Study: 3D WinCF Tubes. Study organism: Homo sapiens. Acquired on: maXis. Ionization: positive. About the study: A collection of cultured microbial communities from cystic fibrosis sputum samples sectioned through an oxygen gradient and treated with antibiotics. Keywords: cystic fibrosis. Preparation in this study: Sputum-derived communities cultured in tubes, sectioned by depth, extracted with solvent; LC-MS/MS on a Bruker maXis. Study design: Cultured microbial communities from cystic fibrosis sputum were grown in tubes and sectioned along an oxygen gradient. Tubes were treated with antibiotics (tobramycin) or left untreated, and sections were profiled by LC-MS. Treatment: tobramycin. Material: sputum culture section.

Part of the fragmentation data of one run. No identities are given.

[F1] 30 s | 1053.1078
132.098 13
220.034 19
259.990 8
537.526 8
565.062 8
653.856 7
922.007 100
923.000 32
923.108 7
924.008 6

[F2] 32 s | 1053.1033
98.914 7
133.098 6
154.079 7
204.035 6
204.224 8
220.038 11
221.044 7
258.001 5
269.163 8
277.031 7
569.594 7
575.444 7
603.522 9
764.952 7
849.638 7
922.008 100
923.008 32
928.079 7

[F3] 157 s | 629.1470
81.035 13
85.026 14
97.027 24
114.069 14
136.060 14
138.083 15
152.055 100
161.053 14
188.069 13
247.137 13
292.120 14
297.159 16
305.051 13
309.041 13
394.249 14
527.080 13
540.163 13
615.206 16

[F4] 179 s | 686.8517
60.988 14
155.080 19
189.083 18
243.153 16
286.140 100
287.144 18
302.169 22
371.195 15
527.251 18
544.301 17
544.806 15
585.273 18
592.812 19
593.315 16
593.806 20
650.568 18
678.898 14
686.851 18

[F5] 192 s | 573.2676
84.042 9
121.080 9
127.042 10
129.100 10
136.075 9
166.086 10
173.133 14
192.070 10
226.125 9
231.090 9
247.108 100
292.106 10
302.135 10
330.171 10
341.184 14
346.230 10
440.187 10
571.313 10

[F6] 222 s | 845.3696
213.084 18
230.116 16
258.107 20
277.120 16
278.125 18
313.158 27
323.136 16
341.147 91
424.193 20
440.214 18
453.162 23
470.187 100
551.247 17
618.238 17
635.265 88
636.273 38
680.293 17
681.297 23

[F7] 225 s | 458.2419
84.040 10
94.075 11
127.051 10
129.100 28
130.060 18
132.100 10
141.065 12
171.072 10
179.071 10
188.069 56
189.068 14
195.040 10
205.095 36
278.031 11
289.127 13
302.151 100
303.154 12
303.181 12

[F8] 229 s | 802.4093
159.092 32
187.106 32
202.080 38
203.098 27
302.172 29
315.168 74
442.204 22
473.249 24
474.247 21
484.224 36
487.217 26
501.249 35
502.248 42
572.328 24
573.326 29
600.313 100
601.323 33
602.323 21

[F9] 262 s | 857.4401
112.044 15
200.146 15
231.097 29
239.143 14
263.105 22
302.114 17
344.178 21
411.880 15
415.198 66
416.200 47
417.208 15
452.293 15
481.166 14
486.215 16
514.265 100
515.273 47
627.351 65
628.358 15

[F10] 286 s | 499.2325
103.073 9
156.136 10
164.928 10
169.859 9
201.998 10
205.160 11
234.107 9
235.105 9
261.110 100
262.116 21
269.105 11
280.166 14
313.095 9
336.968 11
346.966 9
347.033 10
349.686 10
452.154 10

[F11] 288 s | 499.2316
80.942 10
139.073 8
175.035 8
184.132 8
199.098 7
202.105 9
216.105 8
231.238 7
261.110 100
261.168 9
262.112 21
263.114 21
316.991 9
377.182 8
384.179 9
395.201 8
400.113 8
463.146 8

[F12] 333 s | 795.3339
105.069 10
173.071 10
258.898 10
374.049 10
402.338 10
409.162 100
410.165 34
410.217 9
430.820 8
450.759 9
452.969 9
567.012 8
567.357 9
581.004 10
597.356 10
606.532 9
608.205 9
638.954 10

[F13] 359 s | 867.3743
143.051 17
178.051 12
184.067 17
221.134 11
301.876 13
330.843 11
350.169 11
364.845 10
384.896 12
439.211 16
447.205 13
453.166 100
454.171 29
457.333 11
495.118 12
606.588 12
739.287 11
748.020 12

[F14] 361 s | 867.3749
120.975 11
151.010 10
208.031 12
362.105 11
428.953 12
429.097 10
437.192 28
443.827 10
445.164 12
453.169 100
454.171 44
455.165 24
456.165 9
485.098 11
541.110 10
567.035 11
685.097 9
751.133 11

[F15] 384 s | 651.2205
151.005 7
198.176 6
211.056 6
226.280 6
238.065 6
254.827 6
265.160 6
310.040 6
314.216 6
335.147 13
337.106 100
338.108 34
339.103 7
376.298 6
393.114 7
420.310 6
497.332 6
633.439 6

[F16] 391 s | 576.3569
149.056 3
167.068 3
282.286 2
301.177 100
302.181 9
335.154 4
336.158 2
354.173 2
539.267 18
540.272 11
541.285 3
573.310 2

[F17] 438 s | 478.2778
95.081 14
124.038 13
133.093 14
141.090 13
149.014 13
152.111 13
227.119 16
227.964 13
240.042 13
277.176 15
303.311 14
310.308 23
341.306 52
342.305 14
343.218 13
422.218 17
423.213 26
478.276 100

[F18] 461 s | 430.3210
67.063 20
93.066 21
105.065 17
119.084 17
147.116 18
159.126 27
173.131 20
184.005 18
184.988 18
194.009 19
199.034 26
202.105 19
209.114 21
227.176 18
263.273 23
348.230 18
366.305 18
430.326 100

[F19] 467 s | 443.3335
102.084 8
110.091 8
112.050 9
123.118 8
136.077 10
137.094 9
149.091 9
151.049 9
151.112 10
153.086 9
175.108 9
184.088 9
249.078 8
253.148 8
282.316 8
283.262 13
338.380 9
443.333 100

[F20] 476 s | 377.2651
56.943 41
78.930 21
81.066 22
82.064 24
105.069 23
128.059 30
143.081 55
174.053 22
182.082 100
183.089 26
184.073 20
195.093 42
209.105 22
227.109 25
247.030 24
264.268 20
265.173 21
269.228 20

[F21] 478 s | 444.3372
91.871 23
96.087 26
105.067 20
119.080 19
122.101 17
144.040 19
149.021 18
165.086 19
190.012 19
253.195 19
261.135 32
286.093 21
301.137 18
317.140 18
384.256 18
417.494 19
441.017 20
444.338 100

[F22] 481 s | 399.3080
95.083 9
121.067 10
123.116 10
139.073 8
167.067 9
200.072 10
213.076 8
239.103 9
245.113 13
257.225 9
264.258 9
273.180 9
285.109 14
332.226 9
366.411 12
394.849 11
397.243 10
399.306 100

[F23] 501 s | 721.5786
82.073 7
95.083 7
104.105 10
181.120 7
184.072 100
184.110 6
185.075 8
236.173 6
239.236 9
308.293 7
313.278 8
364.261 8
574.920 6
577.518 37
578.529 21
579.526 14
666.496 11
721.588 6

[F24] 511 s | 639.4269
133.082 5
163.109 7
164.092 6
164.115 6
203.141 7
218.840 5
219.174 100
220.177 26
234.192 8
241.102 6
339.289 5
421.263 6
495.407 12
527.309 15
583.362 12
584.364 8
637.413 6
639.426 29

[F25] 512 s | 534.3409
123.040 5
134.091 6
135.119 7
176.060 5
181.107 8
212.098 5
217.179 5
222.108 7
282.279 8
304.302 6
366.153 7
414.244 5
422.216 37
423.216 11
424.199 5
478.276 10
532.381 5
534.341 100

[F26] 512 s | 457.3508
60.924 5
115.998 5
135.116 6
139.092 6
147.124 6
148.975 6
163.146 5
189.169 6
190.171 6
216.181 6
231.211 6
236.140 5
254.174 6
260.251 5
268.261 6
273.236 6
455.356 5
457.351 100

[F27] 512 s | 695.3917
110.056 14
125.074 11
184.071 29
184.177 11
273.075 13
279.139 10
282.281 12
294.912 13
299.106 13
304.158 12
378.221 12
405.237 11
421.258 15
507.308 17
574.368 10
679.448 19
693.384 14
695.397 100

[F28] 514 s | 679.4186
184.072 5
219.172 1
267.122 3
268.126 4
269.133 1
301.179 2
323.186 4
324.188 4
325.188 2
379.157 1
379.245 1
433.188 2
434.191 2
472.248 1
490.246 2
528.308 1
529.299 1
679.419 100

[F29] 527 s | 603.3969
202.158 15
223.145 21
257.107 14
279.233 18
335.200 20
362.202 13
389.200 18
390.198 14
407.229 16
409.270 29
491.278 17
521.394 28
521.441 22
522.397 24
543.376 30
544.377 14
601.360 16
603.399 100

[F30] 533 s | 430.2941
83.085 15
86.094 15
121.062 14
123.076 13
124.996 16
139.068 14
141.127 15
163.076 13
167.066 43
169.121 15
195.064 29
255.052 13
264.268 17
272.989 15
311.293 13
318.167 29
416.257 14
430.294 100

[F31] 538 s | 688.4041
184.072 19
254.157 19
255.157 14
266.175 10
282.152 11
300.163 21
301.165 17
318.171 20
319.175 16
336.177 24
549.496 14
568.356 15
607.435 10
628.382 19
629.396 13
685.455 20
686.467 29
688.405 100

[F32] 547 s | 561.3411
165.094 15
165.117 15
197.106 17
209.091 16
223.101 15
233.104 16
234.825 16
239.087 15
253.091 17
375.142 16
391.203 16
449.213 38
451.230 25
451.264 19
503.334 16
503.383 15
504.357 43
561.340 100

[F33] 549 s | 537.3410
121.095 15
165.053 15
167.065 15
193.047 49
202.121 16
204.137 20
211.065 21
213.074 17
229.073 18
237.108 21
365.200 18
397.367 39
423.207 13
424.199 17
479.267 16
481.273 14
535.325 89
537.341 100

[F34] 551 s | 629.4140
157.176 12
189.093 12
205.109 12
234.140 13
259.148 12
262.146 35
265.105 13
273.130 13
281.129 12
308.152 43
311.112 15
357.252 13
418.268 16
500.280 14
517.285 16
518.290 13
560.387 12
629.409 100

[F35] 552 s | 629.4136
168.075 20
204.073 18
207.100 18
264.086 18
269.100 21
271.179 22
308.168 28
345.135 18
363.202 20
417.266 25
424.276 19
462.004 19
517.296 43
549.426 18
569.390 43
571.374 29
603.456 20
629.416 100

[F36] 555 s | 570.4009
102.084 10
131.078 13
133.111 14
177.090 11
189.089 15
205.084 59
206.086 11
215.063 11
223.095 22
226.116 10
233.080 21
251.092 100
251.133 11
252.093 38
253.108 18
269.103 39
308.158 11
460.276 12

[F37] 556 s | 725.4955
101.067 19
146.983 25
184.072 100
203.182 18
300.162 20
328.153 25
337.278 23
338.275 22
339.294 18
346.167 55
352.191 20
361.276 27
364.175 35
365.177 20
545.455 21
668.497 21
721.591 22
723.422 54

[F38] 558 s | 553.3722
134.106 14
185.079 96
186.084 13
189.087 14
205.085 44
206.089 14
208.133 17
226.122 13
250.143 65
251.089 45
251.140 17
267.082 15
379.208 18
411.385 29
439.233 21
550.345 32
550.623 16
551.353 100

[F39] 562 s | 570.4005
105.074 11
109.065 11
123.048 12
177.093 15
187.073 12
205.084 63
206.091 17
210.081 11
233.081 42
234.151 13
236.063 12
251.093 100
263.741 12
268.228 13
269.102 85
270.104 14
300.286 12
460.274 17

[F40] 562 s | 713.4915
101.070 8
124.999 6
184.072 100
270.147 6
282.277 7
288.162 13
295.116 14
316.152 8
332.149 7
333.241 6
334.165 21
335.168 6
352.176 14
408.239 11
464.301 7
575.502 29
576.506 8
711.627 6

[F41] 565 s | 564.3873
109.134 17
126.072 17
156.065 20
234.098 16
240.121 24
258.135 100
310.311 23
370.258 79
371.261 20
392.243 71
393.259 17
452.264 17
482.381 37
504.366 59
505.374 39
506.371 22
507.366 16
564.389 83

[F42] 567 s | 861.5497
184.072 41
283.020 17
283.995 20
415.175 85
416.180 23
471.237 97
472.244 41
527.300 100
527.356 17
528.306 52
563.229 51
564.224 19
581.242 49
583.365 18
619.288 24
637.301 22
675.356 17
676.357 22

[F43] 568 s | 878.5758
184.071 41
415.180 58
463.306 58
471.240 43
472.247 38
527.299 100
528.305 50
564.235 32
581.234 22
583.360 25
603.541 28
637.298 46
638.307 22
676.347 27
693.371 31
731.412 29
750.438 24
808.574 24

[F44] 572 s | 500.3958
109.059 17
109.101 17
131.082 14
161.057 16
177.087 28
179.069 33
195.101 43
211.091 15
221.137 14
223.095 100
229.143 15
239.087 14
239.108 17
241.106 73
279.081 29
347.215 16
391.212 38
497.985 15

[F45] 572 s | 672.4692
133.100 16
189.089 13
207.102 42
233.081 23
234.086 21
235.093 36
246.144 21
261.077 24
265.142 17
279.085 100
280.084 32
297.097 32
298.101 16
336.146 18
353.158 22
670.433 71
670.613 15
672.470 30

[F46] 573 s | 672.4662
189.086 24
207.100 14
208.106 14
217.090 16
233.082 19
261.074 14
274.140 15
279.087 100
280.088 22
290.136 14
297.097 58
298.101 13
318.131 12
353.157 31
562.330 13
612.417 12
617.412 12
670.428 78

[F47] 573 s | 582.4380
45.039 14
79.050 13
108.090 13
173.099 15
191.888 16
192.102 13
210.052 13
238.106 100
239.107 25
253.069 39
274.145 16
292.153 15
304.146 14
320.150 19
444.258 15
537.367 14
539.285 17
546.260 14

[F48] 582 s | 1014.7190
254.138 3
477.319 12
478.321 5
558.376 16
559.376 6
560.393 100
561.395 34
562.395 6
563.353 15

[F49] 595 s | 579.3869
83.083 4
93.070 4
116.067 4
118.084 17
155.105 4
163.067 4
167.046 5
226.077 7
242.287 6
255.151 4
393.182 4
465.242 12
466.240 8
467.263 21
468.277 6
556.876 5
577.371 22
579.389 100

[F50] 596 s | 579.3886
91.860 5
125.093 5
130.106 5
144.081 5
147.079 5
173.157 6
218.147 5
297.160 5
322.177 5
459.463 5
465.245 17
466.252 7
467.262 20
468.268 6
492.293 5
517.352 5
577.372 47
579.388 100

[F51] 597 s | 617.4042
89.052 4
163.113 4
234.083 4
235.093 5
237.100 6
261.133 4
264.269 7
279.093 4
280.089 6
330.128 4
393.152 11
505.280 21
506.283 10
507.286 4
570.844 4
615.484 6
615.578 14
617.403 100

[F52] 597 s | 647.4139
217.164 15
235.131 33
251.088 10
263.126 13
264.270 35
281.137 24
282.285 11
299.151 16
333.204 11
475.262 14
476.270 13
535.295 20
538.343 20
587.387 41
588.392 11
589.406 9
645.468 47
647.416 100

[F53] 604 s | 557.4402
87.036 3
139.092 3
153.104 2
153.123 2
181.043 3
227.038 3
232.134 3
304.687 2
311.291 4
326.191 3
338.053 3
345.158 3
451.659 3
471.418 3
497.373 3
498.395 3
555.371 3
557.441 100

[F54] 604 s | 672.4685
233.083 42
237.077 52
239.092 100
255.087 46
257.100 27
261.076 50
279.088 73
280.094 24
294.134 34
297.098 46
309.092 23
353.158 56
368.199 27
382.220 25
452.336 26
480.340 24
565.314 25
610.466 40

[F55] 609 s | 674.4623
239.090 32
248.127 16
257.103 14
261.149 13
279.085 26
294.134 53
295.136 18
335.217 68
350.204 13
351.197 16
391.282 31
421.253 30
477.318 19
614.445 15
671.484 32
672.470 22
672.633 14
674.459 100

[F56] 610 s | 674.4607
101.067 21
221.078 21
237.073 23
238.077 20
239.090 26
250.143 21
294.130 76
295.135 22
297.096 15
335.222 38
350.193 19
391.280 21
421.256 40
533.370 17
615.438 17
671.483 56
672.488 26
674.459 100

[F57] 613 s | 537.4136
108.050 6
195.094 7
213.123 6
221.149 6
255.154 22
256.149 6
257.165 9
282.160 6
282.288 9
286.036 6
299.302 9
310.313 6
361.312 6
394.337 6
487.453 8
495.305 6
535.400 8
537.411 100

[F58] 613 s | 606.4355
91.052 13
188.116 12
205.092 12
207.067 19
225.076 17
237.168 12
251.085 12
264.268 14
269.101 19
276.160 39
293.201 13
304.153 12
322.165 100
434.289 40
493.273 21
494.273 14
546.422 17
604.568 14

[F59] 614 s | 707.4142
125.000 14
184.071 100
185.071 14
269.102 21
305.155 14
325.804 15
365.337 15
366.345 13
374.151 13
421.215 13
592.347 16
645.427 18
663.477 13
704.309 15
704.455 29
705.471 48
705.525 23
707.419 62

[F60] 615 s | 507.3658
97.060 10
121.075 6
121.102 7
133.077 8
162.996 9
171.138 7
174.152 6
175.080 8
195.102 7
204.984 7
237.109 8
239.156 9
393.230 17
395.237 14
396.233 8
505.344 12
505.404 7
507.364 100

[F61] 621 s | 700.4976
118.083 55
184.074 100
207.064 41
225.077 39
225.107 23
249.150 23
256.129 22
265.105 56
267.085 22
283.149 25
302.141 37
320.148 24
321.169 22
337.277 23
338.271 27
339.287 23
528.330 24
563.501 26

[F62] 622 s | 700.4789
118.082 16
184.069 22
228.136 7
265.108 9
266.123 6
302.139 9
320.148 45
321.152 13
321.277 7
337.273 8
346.171 8
376.214 7
528.328 8
588.346 11
589.345 9
640.462 13
641.449 18
700.475 100

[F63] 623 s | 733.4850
87.043 4
149.067 5
184.072 100
185.078 7
186.075 4
233.083 4
235.091 6
354.122 4
449.216 4
561.337 12
562.345 5
589.534 5
591.532 5
621.358 4
673.474 7
730.523 11
731.522 6
733.484 44

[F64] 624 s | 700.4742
184.071 5
246.147 3
256.133 4
265.105 3
274.144 4
275.146 3
284.134 2
292.151 3
302.139 6
320.148 21
321.152 5
337.273 2
528.324 5
529.334 3
588.348 5
640.451 9
641.458 7
700.474 100

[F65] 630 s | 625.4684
93.066 14
163.075 45
179.070 20
181.048 100
181.085 23
189.057 19
207.063 47
208.071 16
209.081 43
221.043 16
225.077 25
235.061 58
253.070 96
254.073 22
264.267 18
271.078 17
382.227 16
495.358 18

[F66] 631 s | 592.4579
106.070 15
135.081 24
147.114 24
148.121 16
174.126 19
177.124 27
202.121 17
204.138 63
236.170 15
248.130 28
266.136 19
276.125 100
277.122 19
310.312 22
327.337 17
575.497 16
576.318 15
590.448 15

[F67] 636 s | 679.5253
80.876 10
279.131 21
335.193 26
353.208 15
391.261 100
392.264 19
393.260 19
410.280 14
465.327 18
483.331 13
521.397 81
522.404 19
614.430 12
645.462 12
676.423 11
676.514 24
677.496 21
679.518 27

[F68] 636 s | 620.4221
133.063 35
151.886 34
264.266 89
290.173 38
293.209 64
313.273 34
314.277 41
320.149 38
367.245 34
380.323 36
430.667 39
444.359 33
507.294 40
617.452 46
617.505 42
618.416 36
618.605 73
620.429 100

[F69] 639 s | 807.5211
86.092 13
146.978 24
175.131 12
184.072 38
293.099 13
311.112 12
346.170 10
351.099 9
392.183 9
623.504 10
625.516 19
745.496 14
747.495 10
749.511 12
751.525 10
803.562 9
805.511 29
807.518 100

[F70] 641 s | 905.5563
136.118 10
179.129 12
269.146 10
305.982 11
309.127 14
349.127 16
418.186 14
425.210 19
543.030 10
659.373 11
738.537 14
780.545 24
825.646 10
836.651 12
864.260 11
902.587 60
903.590 43
905.555 100

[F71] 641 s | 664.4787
154.101 18
252.265 76
264.268 100
265.271 20
282.275 28
293.207 73
294.208 20
334.283 18
339.288 48
340.292 20
367.244 23
493.317 18
552.350 41
554.396 18
618.615 19
661.460 37
662.468 30
664.473 85

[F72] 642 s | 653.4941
126.098 8
201.808 8
221.081 7
253.274 11
264.269 48
265.077 9
265.266 17
267.085 12
268.088 9
275.199 9
280.089 12
282.280 10
283.277 11
335.265 8
368.392 9
371.242 7
389.174 9
653.492 100

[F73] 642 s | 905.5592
81.066 10
184.064 11
257.117 9
286.993 12
349.127 16
368.158 9
388.198 9
418.194 12
479.262 19
731.449 11
782.574 12
845.549 18
846.541 11
846.725 10
901.582 12
902.595 69
903.601 49
905.554 100

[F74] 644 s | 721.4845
133.079 7
184.072 25
205.123 8
221.079 11
267.085 44
285.098 9
295.152 9
324.143 8
339.145 10
341.162 11
549.347 9
577.518 21
578.527 7
607.351 11
608.352 8
661.468 14
719.469 72
721.485 100
